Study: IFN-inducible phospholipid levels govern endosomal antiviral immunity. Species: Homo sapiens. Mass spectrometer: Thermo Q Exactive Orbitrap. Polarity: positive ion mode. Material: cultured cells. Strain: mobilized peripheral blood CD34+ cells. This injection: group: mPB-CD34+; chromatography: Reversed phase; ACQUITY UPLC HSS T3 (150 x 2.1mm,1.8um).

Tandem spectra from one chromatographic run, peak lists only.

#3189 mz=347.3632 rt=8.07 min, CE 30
118.1232,100;230.2478,43;303.8983,24;120.9968,22;119.1354,20;107.9676,18;52.0013,15

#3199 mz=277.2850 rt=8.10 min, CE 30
98.9758,100;146.1539,94;149.0234,59;132.1383,46;116.9861,38;176.9826,25;176.0230,18;158.9725,18;177.0432,17;194.9941,16;153.9675,13;158.0125,12;112.8961,12;57.0708,11;177.0184,11;134.9962,10;147.1570,10;135.9565,10;159.0075,10;159.0328,10;92.0779,8;195.9893,7

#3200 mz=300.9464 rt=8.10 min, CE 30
136.9402,100;240.2318,64;80.9486,30;151.8297,20;102.0915,19

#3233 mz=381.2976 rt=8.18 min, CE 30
136.9402,100;381.2975,81;92.0761,77;222.7983,52;123.1590,52;107.9667,49

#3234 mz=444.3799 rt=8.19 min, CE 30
59.0613,100;92.0773,17;183.9065,7;310.9775,7;385.4628,7;122.1227,6;260.2343,6;269.8493,6

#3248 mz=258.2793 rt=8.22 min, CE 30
98.9759,100;116.9862,45;176.9835,35;258.2796,21;158.9727,19;158.0126,18;177.0434,13;134.9967,11;176.0226,8;175.9855,8;256.2639,7;140.0019,7;114.9829,6;177.0180,6;58.0660,6;177.9799,5;135.9565,5;194.9939,4;80.9487,4;159.0329,4;135.0333,4;235.7542,4

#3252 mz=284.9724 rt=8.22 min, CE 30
120.9663,100;104.9927,64;83.0863,39;187.8411,34;264.9596,34;81.0707,32

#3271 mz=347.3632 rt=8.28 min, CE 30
118.1228,100;230.2475,55;199.8990,26;89.9668,19

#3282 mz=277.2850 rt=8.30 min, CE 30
98.9758,100;146.1539,85;149.0236,60;132.1382,38;176.9828,35;116.9864,34;176.0235,19;177.0436,15;158.9721,14;57.0708,14;112.8958,13;159.0078,13;134.9964,13;194.9941,11;158.0126,10;175.9848,10;114.9831,10;153.9672,10;135.9566,9;177.0186,8;159.0320,7;150.0264,7

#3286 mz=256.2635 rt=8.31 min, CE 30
175.9856,100;176.0230,96;98.9759,74;158.0123,71;256.2622,71;104.9925,62;58.0660,56;171.9450,44;194.9929,40;116.9865,33;157.1176,29;95.0859,29;157.9754,24;77.0478,19

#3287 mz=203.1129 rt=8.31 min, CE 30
98.9757,100;149.0231,93;177.9801,91;176.9837,68;181.9785,56;116.9860,48;153.9671,46;118.9675,46;135.9566,40;158.9729,39;114.9832,35;119.9790,34;201.1597,29;161.0664,29;119.0191,28;163.9678,28;141.1018,28;120.9652,26;62.9826,26;114.9566,24;161.0416,24;142.0348,23

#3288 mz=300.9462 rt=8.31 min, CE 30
136.9401,100;240.2321,67;102.0920,24;94.9532,21;269.8947,21;122.1589,20;70.9387,19;50.9488,16

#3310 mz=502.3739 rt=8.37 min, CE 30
59.0612,100;89.0603,66;104.9924,55;136.0849,37;373.3046,37;190.9841,33

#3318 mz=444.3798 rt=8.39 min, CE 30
59.0613,100;107.9675,17;382.4036,13;68.8935,10

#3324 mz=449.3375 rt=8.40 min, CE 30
59.0613,100;120.9665,7;136.9400,7;299.1279,5;71.0863,5;179.8593,4;67.0860,3

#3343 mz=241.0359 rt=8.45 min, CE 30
98.9759,100;116.9863,45;176.9831,17;102.1280,16;158.0127,16;134.9965,12;175.9849,11;160.0454,10;158.9729,10;140.0021,10;142.0345,8;178.9597,8;157.9745,7;135.9569,6;177.9803,6;153.9675,5;114.9831,5;161.0656,5;59.0500,5;176.0232,5;101.9500,5;103.0760,4

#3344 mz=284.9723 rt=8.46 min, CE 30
104.9926,100;120.9663,98;249.1845,51;127.1139,49;58.0659,48;69.0707,44

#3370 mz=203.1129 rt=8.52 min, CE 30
149.0233,100;98.9759,80;176.9832,75;177.9805,72;116.9858,56;118.9677,53;163.9684,52;181.9785,47;201.1597,37;114.9829,34;119.9788,32;133.9908,31;153.9671,30;158.9728,27;135.9566,26;119.0191,25;160.0457,24;134.9963,23;57.0708,22;92.0787,21;141.1021,19;161.0414,18

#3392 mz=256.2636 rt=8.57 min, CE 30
98.9759,100;175.9854,87;176.0226,77;158.0124,69;104.9927,60;256.2637,56;194.9937,50;171.9442,49;92.0779,47;157.9747,43;116.9861,36;116.9720,25;58.0661,23;117.0219,23;57.0878,21;102.8696,18;153.9342,18

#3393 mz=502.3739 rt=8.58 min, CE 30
59.0613,100;340.1985,72;171.8647,69;457.1544,63;112.9860,61;51.0162,52;52.0096,51

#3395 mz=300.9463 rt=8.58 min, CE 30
136.9401,100;240.2323,92;80.9484,25;138.9148,22;79.0350,18

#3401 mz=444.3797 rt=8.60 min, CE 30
59.0613,100;310.3733,10;331.4074,8;140.8567,8;66.9233,8;55.0151,8

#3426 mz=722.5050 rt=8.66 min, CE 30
92.0775,100;89.0604,50;638.8014,49;578.8967,48;464.1770,47;303.7377,44;59.0613,35

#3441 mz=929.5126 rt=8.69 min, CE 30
286.9901,100;929.5095,14;92.0764,7;287.9937,6;837.1920,5;791.6086,5;305.0004,4

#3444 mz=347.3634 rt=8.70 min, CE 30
118.1229,100;230.2465,65;121.0874,25;317.0732,25;104.9925,24;202.2418,21

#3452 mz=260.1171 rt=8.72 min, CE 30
98.9759,100;116.9863,43;132.1385,38;176.9831,31;158.0126,17;160.0457,17;158.9725,17;177.0428,12;140.0024,11;134.9965,11;175.9854,10;177.0186,9;117.0227,7;114.9833,7;176.0227,7;146.1539,6;153.9674,5;104.9926,5;101.9502,5;96.9221,5;177.9808,5;135.9565,5

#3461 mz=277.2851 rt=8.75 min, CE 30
98.9759,100;149.0234,51;146.1539,51;116.9864,39;176.9830,37;132.1383,23;177.0432,19;158.9724,18;176.0222,16;177.0183,16;194.9922,12;158.0127,12;57.0707,12;153.9671,12;195.9897,12;134.9965,10;159.0081,10;112.8960,8;135.9568,8;175.9857,7;114.9825,7;177.9803,7

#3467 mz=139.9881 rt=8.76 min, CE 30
58.0660,100;72.0816,40;84.0814,25;56.0504,18;70.0659,9;57.0708,7;86.0971,4

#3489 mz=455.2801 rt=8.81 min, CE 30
92.0783,100;413.2668,74;107.9674,60;135.1178,56;99.0611,55;59.0328,49

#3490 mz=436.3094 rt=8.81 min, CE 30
160.6479,100;219.1505,81;120.2769,77;95.4031,77;188.6991,73;113.9312,72;91.1935,71;71.9971,67

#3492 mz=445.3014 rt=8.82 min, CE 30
107.9672,100;59.0612,78;203.8101,26;134.1177,26;234.7796,24;147.0328,24;242.2010,23;98.8670,23;59.0430,23;60.9233,21

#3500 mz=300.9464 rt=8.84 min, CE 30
136.9404,100;240.2314,33;92.0769,25;80.9486,21;198.9597,18;213.9755,17;138.0286,16

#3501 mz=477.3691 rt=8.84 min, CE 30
59.0613,100;88.1127,13;232.9384,9;322.9335,9;356.7787,9;297.7539,8;251.2986,8;117.9417,8;56.9966,6

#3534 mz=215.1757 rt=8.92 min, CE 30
194.9931,100;215.1750,94;175.9852,84;98.9757,72;176.9831,69;155.1179,55;114.0921,52;116.9861,48;155.9957,41;128.0007,41;152.9387,37;133.9745,30;116.9725,30;125.9849,29;151.9854,28;134.9725,25;157.9751,24;174.0060,24;155.1535,23;158.0119,22;193.9960,21;152.9693,19

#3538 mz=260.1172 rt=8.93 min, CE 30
98.9759,100;132.1383,44;116.9862,43;176.9831,28;158.0125,19;160.0456,16;158.9726,16;134.9966,12;177.0430,11;96.9225,10;140.0019,9;176.0227,9;114.9828,8;117.0226,6;175.9848,6;135.9567,6;177.9806,6;177.0185,6;146.1538,5;159.0077,5;104.9929,5;153.9674,5

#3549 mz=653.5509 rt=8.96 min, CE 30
92.0759,100;81.0706,83;83.0863,68;93.0706,58;67.0551,56;653.5596,52;348.8580,48;357.1382,45;51.9147,39;402.4715,39;91.0553,38;55.0552,38;284.2277,38;237.0888,37

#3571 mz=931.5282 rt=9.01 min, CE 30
286.9902,100;931.5245,15;287.9942,7;485.2041,5;268.9794,4;653.5490,4;305.0001,4;465.2317,3;92.0758,3

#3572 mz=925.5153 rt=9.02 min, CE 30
343.1952,100;92.0797,70;298.9872,68;92.0745,48;341.3043,47;827.8147,40;925.5148,39;270.3253,35;702.2482,35;450.7413,35;377.8786,34;384.2311,34;344.1938,31

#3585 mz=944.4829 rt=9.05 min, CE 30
92.0763,100;341.3068,46;362.1662,43;799.5474,39;397.8078,36;618.9615,35;626.8820,34;663.8630,33;403.3841,32;100.9522,28

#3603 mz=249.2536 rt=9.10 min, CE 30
132.1383,100;118.1229,35;133.1418,8

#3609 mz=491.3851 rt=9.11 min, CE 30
59.0613,100;415.5037,14;275.9035,14;146.0558,14;305.9448,13;390.1695,12;97.0628,11;56.9626,10

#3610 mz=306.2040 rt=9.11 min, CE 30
304.2995,100;92.0795,79;92.0744,47;62.9825,38;108.9056,37;59.0614,35;157.1239,31;59.9339,30;52.0212,27

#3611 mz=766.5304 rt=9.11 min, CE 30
89.0605,100;697.6672,67;284.3252,58;639.3958,54;57.0710,49;718.0060,48;63.0716,40

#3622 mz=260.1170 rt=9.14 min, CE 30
98.9758,100;116.9862,41;176.9832,27;132.1384,26;158.0121,17;160.0458,17;158.9724,14;134.9965,12;177.0429,9;114.9834,9;140.0018,9;176.0233,8;177.0182,8;175.9850,6;117.0228,5;101.9502,5;96.9223,5;178.9601,5;146.1542,5;258.2797,4;178.0561,4;135.0327,4

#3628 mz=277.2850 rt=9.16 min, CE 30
98.9759,100;149.0234,52;116.9862,46;146.1539,45;176.9829,35;132.1383,22;177.0430,19;158.9720,19;194.9927,18;177.0184,16;195.9891,16;176.0231,15;158.0126,15;57.0708,15;134.9967,15;159.0077,14;153.9670,10;112.8962,10;175.9854,9;92.0798,9;175.0647,8;135.9565,8

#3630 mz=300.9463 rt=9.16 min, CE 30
136.9401,100;240.2320,66;80.9486,21;121.0929,20;109.0365,19;102.0913,18;63.9452,15

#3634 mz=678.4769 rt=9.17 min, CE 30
184.0734,100;92.0790,68;89.0603,66;665.1469,30;213.2075,28;71.0866,28;472.5605,26;372.7233,22;125.8878,22

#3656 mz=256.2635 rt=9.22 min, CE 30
175.9852,100;176.0228,99;256.2656,75;98.9757,74;158.0125,68;171.9445,62;104.9927,44;194.9932,44;92.0745,31;58.0660,31;116.9862,29;116.9720,27;153.9345,21;193.9966,21;57.0706,20;109.1016,18;113.1212,18;177.0075,16;107.1400,15;51.9005,11

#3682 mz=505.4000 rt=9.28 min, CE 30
59.0613,100;92.0780,10;88.1125,9;133.0855,8;262.9816,8;373.2649,6;269.2109,6;420.9248,6;196.2345,6;65.9932,5

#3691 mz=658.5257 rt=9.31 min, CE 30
185.0802,100;92.0789,79;95.0861,75;109.1013,69;71.0862,61;111.0440,51;268.0424,44;167.8831,42;183.0423,41;57.0707,40;84.9675,38

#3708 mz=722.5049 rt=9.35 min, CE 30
184.0735,100;89.0604,60;488.6996,42;144.9021,37;133.0852,32

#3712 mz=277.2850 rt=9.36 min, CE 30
98.9758,100;146.1538,41;149.0232,39;116.9862,38;176.9827,34;177.0434,19;132.1384,18;176.0226,18;194.9927,17;158.9725,17;134.9961,15;158.0125,14;177.0186,14;153.9672,13;112.8963,10;195.9893,10;159.0328,10;177.9801,10;159.0074,10;57.0707,9;135.9564,9;195.0539,8

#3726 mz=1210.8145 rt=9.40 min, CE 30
259.1691,100;260.1726,20;203.1068,13;92.0786,6;219.1739,5;415.1730,5

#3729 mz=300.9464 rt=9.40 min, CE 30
240.2304,100;136.9402,58;92.0795,29;92.0750,26;241.2355,26;285.9151,22;102.0921,22;252.7738,21;151.1028,20

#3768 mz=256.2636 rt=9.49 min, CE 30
175.9848,100;98.9758,86;176.0226,72;194.9927,68;158.0127,63;256.2637,63;104.9927,58;116.9864,49;157.9752,41;171.9446,36;193.9952,31;58.0661,23;176.9822,23;170.9490,22;116.9729,22;152.9372,19;154.9336,18;117.0228,15;51.9870,15;65.8997,14

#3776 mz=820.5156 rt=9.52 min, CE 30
86.0971,100;184.0736,91;522.2637,81;521.2641,80;92.0773,74;264.2692,40;104.1076,39;434.4522,29;333.3712,25

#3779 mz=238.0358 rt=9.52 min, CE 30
118.1229,100;132.1383,10;119.1263,10

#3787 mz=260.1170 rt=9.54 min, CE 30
98.9759,100;116.9862,44;132.1384,42;176.9831,29;158.9724,21;160.0452,17;158.0125,16;134.9962,13;177.0433,12;176.0225,12;146.1539,9;140.0019,8;159.0079,8;175.9850,7;114.9830,7;161.0409,7;258.2789,7;96.9225,7;177.0174,6;194.9931,6;101.9502,6;153.9673,5

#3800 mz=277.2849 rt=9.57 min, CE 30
98.9758,100;146.1539,49;116.9861,45;176.9829,42;149.0235,39;132.1383,25;158.9723,20;194.9934,19;195.9890,17;177.0433,17;153.9672,15;177.0188,15;176.0230,15;158.0121,15;159.0078,14;175.9849,14;134.9967,13;177.9792,10;135.9567,10;159.0328,9;57.0708,9;112.8959,8

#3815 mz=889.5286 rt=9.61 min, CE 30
146.9814,100;621.4827,46;86.0971,45;622.4860,29;745.4800,26;92.0792,21;805.5450,18;746.4807,16;184.0739,15;804.5485,13;482.2547,12;110.0514,12;759.7755,12;333.8479,11;324.3508,11;334.3548,11;338.9169,10;82.0088,10

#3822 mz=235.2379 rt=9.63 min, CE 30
118.1229,100;132.1383,9;119.1262,7

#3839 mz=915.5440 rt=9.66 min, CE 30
146.9818,100;647.4995,53;184.0730,48;86.0970,45;648.5041,35;771.4914,23;830.5619,23;92.0769,22;831.5638,22;772.4980,16;892.5825,10;721.7335,9;271.9252,8;153.1732,7;117.8727,7

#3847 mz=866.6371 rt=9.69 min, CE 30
184.0733,100;86.0971,10;146.9817,9;185.0768,5;597.4872,3
